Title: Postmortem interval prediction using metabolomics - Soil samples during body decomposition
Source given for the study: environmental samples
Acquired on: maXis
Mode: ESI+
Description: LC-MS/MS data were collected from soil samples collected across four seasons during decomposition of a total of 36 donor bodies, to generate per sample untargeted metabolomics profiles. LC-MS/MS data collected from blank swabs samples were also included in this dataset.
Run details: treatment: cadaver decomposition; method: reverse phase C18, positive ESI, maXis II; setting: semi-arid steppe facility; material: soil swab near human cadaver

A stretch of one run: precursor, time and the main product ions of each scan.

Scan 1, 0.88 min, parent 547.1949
233.080;18,337.101;100,338.109;25

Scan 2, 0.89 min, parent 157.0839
113.053;13,124.997;13,139.081;13,139.102;13,157.083;100

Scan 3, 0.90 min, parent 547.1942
233.085;14,337.105;100,338.078;10,338.113;22

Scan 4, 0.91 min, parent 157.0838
87.043;12,97.063;9,97.083;4,115.079;10,139.112;9,141.036;7,157.084;100

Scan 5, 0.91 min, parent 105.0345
77.471;8,105.035;100

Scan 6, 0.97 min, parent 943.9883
261.114;10,310.878;9,343.961;2,446.100;10,480.970;9,500.999;5,504.016;6,507.912;8,527.093;4,540.996;7,582.569;9,628.144;6,650.963;9,652.051;13,658.980;3,663.319;6,767.945;8,790.027;7,820.085;8,943.998;100

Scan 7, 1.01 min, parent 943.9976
229.926;13,337.095;7,347.891;10,406.979;8,419.184;14,427.083;5,535.088;8,565.905;5,660.130;11,664.845;11,677.956;6,764.024;7,924.440;7,928.398;4,941.518;15,944.003;100

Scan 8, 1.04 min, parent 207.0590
105.038;22,178.047;19,199.064;15,200.962;9,202.243;6,207.060;100

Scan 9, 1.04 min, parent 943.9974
159.124;26,247.913;29,330.951;35,337.091;38,345.141;25,354.651;31,355.021;51,443.022;25,454.811;26,502.908;17,511.039;38,545.941;27,554.017;31,565.965;100,567.442;8,570.139;8,590.970;25,609.199;36,657.889;20,678.878;19,733.124;16,778.107;24,789.614;11,789.984;34,819.801;43,902.026;25,902.907;30

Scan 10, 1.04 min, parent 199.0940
139.110;14,163.071;18,163.140;23,164.073;36,177.966;27,181.043;5,182.111;25,183.097;18,199.095;100

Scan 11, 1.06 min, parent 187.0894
109.105;100,115.035;61,140.964;55,141.082;67,142.082;55,169.087;79,171.017;60,171.102;62,172.024;63,181.047;62

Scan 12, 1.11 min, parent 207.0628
207.021;35,207.059;100,207.094;34,207.519;6

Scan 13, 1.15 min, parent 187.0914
105.932;10,106.042;3,127.067;7,133.090;13,141.095;11,151.076;7,187.095;100

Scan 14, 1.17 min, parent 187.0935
111.052;11,112.049;8,125.068;10,127.078;9,146.944;9,169.087;7,187.091;100

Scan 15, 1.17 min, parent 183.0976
89.940;18,109.069;27,131.962;18,156.127;24,159.968;98,160.970;19,161.967;17,164.067;14,165.114;20,166.100;10,183.095;100

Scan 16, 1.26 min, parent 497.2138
149.066;4,211.054;5,233.038;4,261.043;4,261.104;7,285.065;7,289.107;5,311.217;6,336.235;4,337.043;9,337.107;100,337.162;5,337.963;5,338.109;29,339.094;12,380.123;4

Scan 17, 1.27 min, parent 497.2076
337.101;100,338.069;14,338.109;22,339.102;8,423.165;5

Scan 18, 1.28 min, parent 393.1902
181.042;13,182.967;6,183.096;12,209.079;18,233.080;100,234.072;9,293.208;5,311.174;8,337.088;6,345.089;10,359.158;7,360.276;5,377.301;9,390.258;13,393.186;7

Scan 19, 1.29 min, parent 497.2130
261.113;8,337.041;12,337.103;100,338.104;23

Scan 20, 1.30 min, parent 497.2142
337.060;18,337.105;100,338.064;6,338.109;21

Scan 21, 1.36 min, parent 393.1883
148.978;12,157.078;5,167.033;8,183.092;5,223.038;11,233.080;100,234.083;19,235.130;10,252.005;7,252.049;14,315.121;8,329.962;9,331.118;9,377.278;17

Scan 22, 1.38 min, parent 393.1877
183.052;7,183.102;15,195.108;12,211.029;8,232.972;11,233.079;100,233.196;4,234.042;8,234.076;9,337.116;9,347.192;7,378.166;8

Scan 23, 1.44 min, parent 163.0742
78.942;8,105.032;45,163.078;100

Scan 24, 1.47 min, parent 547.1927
233.077;15,337.000;5,337.101;100,338.101;17

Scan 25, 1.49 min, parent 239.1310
97.104;20,105.026;26,117.088;4,153.125;20,163.022;8,163.073;100,163.145;12,164.073;19,177.111;18,181.085;20,220.086;13

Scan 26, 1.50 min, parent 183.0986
131.973;6,135.878;4,141.960;4,147.094;11,159.953;6,159.972;21,160.981;5,165.086;12,168.039;2,177.924;6,183.098;100

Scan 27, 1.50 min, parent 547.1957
233.079;15,337.105;100,338.113;24

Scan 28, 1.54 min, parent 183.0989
113.965;3,120.884;8,141.960;5,159.966;9,164.094;5,165.086;9,183.098;100

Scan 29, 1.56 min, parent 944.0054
269.094;8,329.015;7,330.961;8,337.122;10,423.118;3,443.045;3,451.952;4,472.888;6,478.029;5,523.087;6,616.007;5,627.091;5,633.312;3,638.068;2,709.057;2,929.810;7,943.996;100

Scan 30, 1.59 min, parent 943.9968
158.081;13,258.956;9,312.367;16,325.015;9,362.968;10,405.116;10,419.876;4,433.932;6,447.051;9,566.960;9,634.037;9,637.067;5,676.978;9,702.233;7,703.042;9,728.954;9,740.674;9,766.061;11,805.781;8,874.522;5,901.165;11,901.991;14,941.009;8,944.000;100

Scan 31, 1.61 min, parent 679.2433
337.104;63,338.102;8,365.138;100,366.093;5,366.138;29

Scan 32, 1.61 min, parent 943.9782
181.054;37,257.024;50,365.144;42,370.973;15,432.089;35,442.084;51,442.977;61,450.997;50,487.177;39,487.970;36,491.071;53,522.137;33,525.881;48,528.180;55,658.999;19,663.119;30,741.142;30,759.065;29,770.001;31,789.992;100,901.994;26,903.010;37,936.799;11,941.035;44

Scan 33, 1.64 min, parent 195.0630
107.079;20,161.130;22,172.198;4,195.063;100

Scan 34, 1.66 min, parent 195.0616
154.990;16,177.088;16,179.068;11,195.063;100

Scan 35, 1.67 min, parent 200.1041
97.030;12,107.023;4,114.969;9,140.058;15,153.140;10,163.112;11,176.010;10,178.992;9,181.075;6,181.098;16,181.156;8,200.105;100

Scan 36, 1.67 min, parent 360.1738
105.036;22,162.996;8,163.075;100,164.073;22,165.195;6,169.048;6,178.018;7,182.041;5,285.075;9,331.182;6,339.216;6

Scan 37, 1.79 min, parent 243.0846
140.041;18,141.043;17,155.067;10,165.045;18,180.038;18,181.008;11,181.053;27,193.035;12,197.064;16,198.081;7,200.199;18,207.129;20,225.056;12,225.082;29,243.086;100

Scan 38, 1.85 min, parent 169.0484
95.077;22,97.102;67,102.958;40,109.024;63,141.049;100,165.082;63

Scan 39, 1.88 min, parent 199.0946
97.061;6,99.031;6,102.093;6,119.089;5,155.088;2,176.971;12,181.057;6,181.082;16,181.118;8,182.096;9,183.097;7,189.043;11,199.092;100

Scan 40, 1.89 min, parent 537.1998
225.112;11,337.021;9,337.098;100,338.053;8,338.108;29,365.135;7
